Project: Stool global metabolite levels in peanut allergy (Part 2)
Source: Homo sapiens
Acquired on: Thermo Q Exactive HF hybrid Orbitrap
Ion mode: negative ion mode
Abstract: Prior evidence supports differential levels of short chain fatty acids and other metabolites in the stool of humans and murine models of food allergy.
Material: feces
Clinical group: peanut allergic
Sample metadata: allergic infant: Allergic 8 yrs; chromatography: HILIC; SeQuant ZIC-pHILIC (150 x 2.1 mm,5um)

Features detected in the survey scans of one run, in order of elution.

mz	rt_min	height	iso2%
472.316	3.22	9.0e4	-
461.255	3.22	8.9e4	-
258.657	3.22	8.7e4	-
505.317	3.22	8.6e4	-
445.296	3.22	8.6e4	-
227.123	3.22	8.5e4	-
448.319	3.22	8.0e4	-
565.374	3.22	7.7e4	-
216.109	3.22	7.0e4	-
569.406	3.22	6.2e4	-
247.232	3.22	5.5e4	-
227.092	3.25	1.9e5	-
292.197	3.25	1.9e5	-
290.181	3.25	1.4e5	-
231.069	3.25	6.3e4	-
536.331	3.25	4.8e4	-
273.178	3.28	2.7e5	-
186.081	3.28	2.7e5	-
232.101	3.28	2.3e5	-
319.202	3.28	1.6e5	-
373.169	3.28	1.4e5	-
257.082	3.28	1.3e5	-
457.332	3.28	1.2e5	-
522.351	3.28	9.6e4	-
257.166	3.28	8.4e4	-
509.348	3.28	7.7e4	-
271.693	3.28	7.5e4	-
293.119	3.28	6.5e4	-
249.160	3.28	6.3e4	-
486.331	3.28	6.0e4	-
567.317	3.28	5.4e4	-
283.128	3.31	2.4e5	-
312.145	3.31	2.4e5	-
193.089	3.31	1.9e5	-
233.101	3.31	1.6e5	-
325.129	3.31	1.4e5	-
328.119	3.31	1.4e5	-
540.362	3.31	1.4e5	-
463.307	3.31	1.3e5	-
289.192	3.31	1.1e5	-
339.156	3.31	8.5e4	-
206.078	3.31	8.5e4	-
206.612	3.31	8.3e4	-
212.096	3.31	7.1e4	-
247.092	3.31	6.2e4	-
236.142	3.34	2.3e5	-
291.189	3.34	2.0e5	-
277.156	3.34	2.0e5	-
471.312	3.34	1.9e5	-
494.320	3.34	1.7e5	-
233.621	3.34	1.3e5	-
244.065	3.34	1.2e5	-
461.291	3.34	1.2e5	-
315.160	3.34	1.1e5	-
215.136	3.34	1.1e5	-
551.322	3.34	9.4e4	-
255.179	3.34	8.9e4	-
363.218	3.34	7.2e4	-
538.346	3.34	7.1e4	-
449.327	3.38	1.4e5	-
220.094	3.38	1.2e5	-
338.198	3.38	1.1e5	-
436.225	3.38	1.0e5	-
201.149	3.38	1.0e5	-
387.148	3.38	6.9e4	-
471.333	3.38	6.6e4	-
241.163	3.40	1.4e5	-
348.093	3.40	1.2e5	-
142.099	3.40	1.1e5	-
296.255	3.40	7.0e4	-
255.114	3.43	2.7e5	-
591.319	3.43	2.1e5	-
241.087	3.43	2.1e5	-
211.097	3.43	1.7e5	-
349.177	3.43	1.5e5	-
297.134	3.43	1.5e5	-
553.338	3.43	1.1e5	-
222.155	3.43	1.0e5	-
515.359	3.43	1.0e5	-
198.081	3.43	1.0e5	-
492.305	3.43	8.8e4	-
303.172	3.43	8.8e4	-
222.109	3.43	8.5e4	-
243.132	3.43	7.1e4	-
465.322	3.47	1.6e5	-
188.096	3.47	1.6e5	-
265.108	3.47	1.0e5	-
204.596	3.47	1.0e5	-
340.213	3.50	2.5e5	-
239.805	3.50	1.7e5	-
473.326	3.50	1.6e5	-
207.066	3.50	8.5e4	-
427.270	3.50	8.3e4	-
249.142	3.53	2.7e5	-
242.107	3.53	2.7e5	-
264.165	3.53	2.7e5	-
409.259	3.53	2.6e5	-
385.223	3.53	2.6e5	-
417.250	3.53	2.5e5	-
246.136	3.53	2.5e5	-
235.619	3.53	2.4e5	-
351.217	3.53	2.3e5	-
259.665	3.53	2.3e5	-
146.060	3.53	2.3e5	-
409.191	3.53	2.3e5	-
195.102	3.53	2.2e5	-
230.123	3.53	2.2e5	-
281.140	3.53	2.1e5	-
383.207	3.53	2.1e5	-
266.153	3.53	2.1e5	-
481.317	3.53	2.1e5	-
214.139	3.53	2.0e5	-
247.144	3.53	2.0e5	-
447.275	3.53	2.0e5	-
201.120	3.53	2.0e5	-
276.165	3.53	1.9e5	-
519.332	3.53	1.9e5	-
259.181	3.53	1.9e5	-
527.322	3.53	1.9e5	-
253.163	3.53	1.8e5	-
273.170	3.53	1.8e5	-
353.233	3.53	1.7e5	-
250.150	3.53	1.6e5	-
451.270	3.53	1.5e5	-
489.286	3.53	1.5e5	-
290.182	3.53	1.4e5	-
194.077	3.53	1.4e5	-
435.275	3.53	1.4e5	-
435.239	3.53	1.3e5	-
280.168	3.53	1.3e5	-
493.281	3.53	1.3e5	-
260.152	3.53	1.2e5	-
383.244	3.56	2.7e5	-
415.270	3.56	2.7e5	-
207.086	3.56	2.7e5	-
215.128	3.56	2.7e5	-
224.123	3.56	2.6e5	-
169.105	3.56	2.6e5	-
221.129	3.56	2.6e5	-
241.646	3.56	2.5e5	-
170.094	3.56	2.5e5	-
157.086	3.56	2.5e5	-
234.136	3.56	2.5e5	-
198.077	3.56	2.4e5	-
248.152	3.56	2.4e5	-
455.265	3.56	2.4e5	-
202.110	3.56	2.4e5	-
278.181	3.56	2.3e5	-
236.133	3.56	2.3e5	-
443.301	3.56	2.3e5	-
262.168	3.56	2.3e5	-
192.125	3.56	2.3e5	-
453.286	3.56	2.2e5	-
185.100	3.56	2.2e5	-
393.228	3.56	2.2e5	-
213.602	3.56	2.2e5	-
607.313	3.56	2.2e5	-
169.087	3.56	2.2e5	-
263.176	3.56	2.1e5	-
238.139	3.56	2.1e5	-
222.126	3.56	2.1e5	-
279.124	3.56	2.1e5	-
535.327	3.56	2.1e5	-
231.149	3.56	2.0e5	-
407.244	3.56	2.0e5	-
425.254	3.56	2.0e5	-
216.126	3.56	2.0e5	-
209.100	3.56	1.9e5	-
181.104	3.56	1.9e5	-
457.280	3.56	1.9e5	-
233.129	3.56	1.9e5	-
249.160	3.56	1.8e5	-
357.192	3.56	1.8e5	-
174.097	3.56	1.8e5	-
387.239	3.56	1.8e5	-
450.296	3.56	1.7e5	-
182.113	3.56	1.7e5	-
181.086	3.56	1.7e5	-
419.244	3.56	1.7e5	-
409.223	3.56	1.7e5	-
541.374	3.56	1.7e5	-
349.202	3.56	1.6e5	-
208.094	3.56	1.6e5	-
479.301	3.56	1.6e5	-
237.113	3.56	1.6e5	-
339.218	3.56	1.6e5	-
399.239	3.56	1.5e5	-
481.281	3.56	1.5e5	-
161.089	3.56	1.5e5	-
248.134	3.56	1.5e5	-
253.108	3.56	1.4e5	-
555.353	3.56	1.4e5	-
365.197	3.56	1.3e5	-
192.107	3.59	2.6e5	-
463.270	3.59	2.4e5	-
200.123	3.59	2.3e5	-
153.751	3.59	2.2e5	-
313.166	3.59	2.2e5	-
421.223	3.59	2.1e5	-
485.312	3.59	2.1e5	-
241.108	3.59	2.0e5	-
423.239	3.59	2.0e5	-
168.427	3.59	1.9e5	-
605.299	3.59	1.8e5	-
503.337	3.59	1.7e5	-
156.102	3.59	1.7e5	-
220.120	3.59	1.7e5	-
251.129	3.59	1.5e5	-
507.296	3.59	1.5e5	-
251.093	3.59	1.3e5	-
203.099	3.59	1.2e5	-
337.202	3.59	1.2e5	-
381.191	3.59	1.2e5	-
333.171	3.59	1.2e5	-
159.755	3.62	1.9e5	-
112.997	3.62	1.5e5	-
183.774	3.62	1.3e5	-
419.208	3.62	1.3e5	-
69.005	3.62	8.3e4	-
146.423	3.65	1.8e5	-
250.108	3.65	1.6e5	-
249.050	3.65	1.4e5	-
135.044	3.65	1.3e5	-
427.233	3.65	8.3e4	-
477.249	3.68	2.3e5	-
197.118	3.68	2.3e5	-
127.076	3.68	1.6e5	-
300.088	3.68	1.4e5	-
193.087	3.68	9.1e4	-
413.087	3.68	8.5e4	-
150.097	3.68	7.3e4	-
355.212	3.68	6.4e4	-
130.086	3.72	9.5e4	-
131.098	3.72	9.1e4	-
202.029	3.72	9.0e4	-
137.060	3.72	8.5e4	-
317.139	3.72	8.2e4	-
487.306	3.72	8.0e4	-
115.039	3.72	6.2e4	-
257.147	3.72	4.2e4	-
151.039	3.74	1.1e5	-
239.092	3.74	7.1e4	-
98.024	3.74	6.9e4	-
344.114	3.74	6.5e4	-
238.108	3.74	6.2e4	-
167.034	3.74	6.1e4	-
316.188	3.74	5.3e4	-
163.040	3.76	1.0e5	-
231.132	3.76	8.6e4	-
356.208	3.76	7.0e4	-
273.113	3.76	6.2e4	-
147.045	3.76	6.2e4	-
284.135	3.76	5.7e4	-
234.611	3.78	1.6e5	-
233.093	3.78	9.3e4	-
159.029	3.78	8.6e4	-
184.061	3.78	6.2e4	-
142.087	3.78	6.0e4	-
147.011	3.80	2.7e5	-
127.076	3.80	1.5e5	-
183.102	3.80	1.0e5	-
156.102	3.80	9.9e4	-
121.004	3.80	6.3e4	-
237.124	3.80	5.8e4	-
182.094	3.80	4.7e4	-
151.005	3.83	8.3e4	-
185.081	3.83	6.4e4	-
176.071	3.83	5.3e4	-
363.181	3.83	4.5e4	-
479.301	3.83	4.4e4	-
257.103	3.83	4.4e4	-
133.048	3.85	8.1e4	-
220.641	3.85	8.0e4	-
99.008	3.85	7.3e4	-
138.019	3.85	6.7e4	-
165.094	3.85	5.2e4	-
226.018	3.85	4.9e4	-
131.097	3.87	1.3e5	-
116.071	3.87	7.3e4	-
173.081	3.89	9.5e4	-
191.100	3.89	6.3e4	-
483.332	3.89	5.5e4	-
183.066	3.92	1.9e5	-
208.061	3.92	1.4e5	-
99.008	3.92	8.0e4	-
193.013	3.92	4.7e4	-
88.039	3.92	4.4e4	-
149.060	3.94	2.1e5	-
166.059	3.94	2.0e5	-
145.751	3.94	1.7e5	-
214.079	3.94	1.2e5	-
269.067	3.94	1.2e5	-
192.066	3.94	5.4e4	-
165.978	3.96	1.4e5	-
116.042	3.96	9.6e4	-
159.029	3.96	8.9e4	-
172.991	3.96	7.2e4	-
131.044	3.96	6.9e4	-
144.975	3.99	2.2e5	-
130.087	3.99	1.2e5	-
184.110	3.99	1.0e5	-
74.990	3.99	6.8e4	-
250.659	3.99	4.9e4	-
116.934	3.99	4.3e4	-
264.124	3.99	4.2e4	-
267.161	4.01	5.9e4	-
185.082	4.01	5.3e4	-
244.139	4.01	4.8e4	-
113.988	4.01	4.3e4	-
140.071	4.01	4.1e4	-
144.045	4.03	2.1e5	-
111.019	4.03	8.9e4	-
234.169	4.03	8.6e4	-
116.071	4.03	8.0e4	-
92.021	4.03	6.9e4	-
184.098	4.03	6.7e4	-
166.957	4.03	5.0e4	-
573.240	4.03	4.9e4	-
345.135	4.03	4.7e4	-
235.061	4.03	4.6e4	-
472.245	4.05	7.7e4	-
171.066	4.05	7.4e4	-
365.196	4.05	5.2e4	-
434.978	4.05	4.9e4	-
87.008	4.05	4.6e4	-
101.023	4.07	1.1e5	-
225.113	4.07	9.4e4	-
146.024	4.07	7.8e4	-
225.040	4.07	6.0e4	-
226.108	4.07	4.8e4	-
147.011	4.09	1.4e5	-
135.017	4.12	8.3e4	-
135.073	4.12	8.3e4	-
91.070	4.12	6.8e4	-
114.935	4.12	6.1e4	-
243.087	4.12	5.8e4	-
115.062	4.12	5.4e4	-
159.066	4.12	4.2e4	-
171.066	4.14	1.1e5	-
306.135	4.14	1.0e5	-
87.044	4.14	9.4e4	-
170.975	4.14	7.9e4	-
151.039	4.14	7.6e4	-
223.097	4.14	6.8e4	-
241.119	4.14	6.3e4	-
80.011	4.14	5.9e4	-
251.094	4.14	4.3e4	-
200.093	4.14	4.3e4	-
92.057	4.16	1.9e5	-
224.093	4.16	1.4e5	-
235.028	4.16	1.2e5	-
461.003	4.16	1.0e5	-
347.150	4.16	8.7e4	-
195.029	4.16	5.2e4	-
182.082	4.16	4.5e4	-
157.123	4.18	1.8e5	-
432.981	4.18	1.0e5	-
400.998	4.18	9.8e4	-
169.099	4.18	7.7e4	-
213.070	4.18	6.0e4	-
109.029	4.20	2.3e5	-
100.985	4.20	1.9e5	-
224.092	4.20	9.5e4	-
153.031	4.20	6.7e4	-
126.001	4.20	6.5e4	-
130.087	4.22	1.2e5	-
96.969	4.22	9.2e4	-
236.056	4.22	8.9e4	-
169.991	4.22	7.9e4	-
102.044	4.22	7.3e4	-
115.017	4.22	6.6e4	-
127.076	4.22	6.6e4	-
173.101	4.22	6.4e4	-
182.045	4.22	5.4e4	-
153.091	4.22	5.1e4	-
125.035	4.22	4.8e4	-
268.119	4.22	4.7e4	-
103.064	4.24	2.3e5	-
166.054	4.24	2.1e5	-
552.996	4.24	1.7e5	-
220.178	4.24	1.7e5	-
283.264	4.24	1.4e5	-
116.043	4.24	1.2e5	-
247.119	4.24	1.1e5	-
223.061	4.24	9.2e4	-
430.984	4.24	9.1e4	-
96.969	4.24	8.7e4	-
114.935	4.24	7.7e4	-
224.013	4.24	6.8e4	-
107.874	4.24	5.2e4	-
251.056	4.24	4.8e4	-
281.249	4.24	4.5e4	-
93.000	4.24	4.5e4	-
129.055	4.26	2.5e5	-
160.427	4.26	1.5e5	-
321.145	4.26	9.2e4	-
132.048	4.26	6.1e4	-
101.072	4.26	4.9e4	-
749.310	4.26	4.7e4	-
276.139	4.26	4.5e4	-
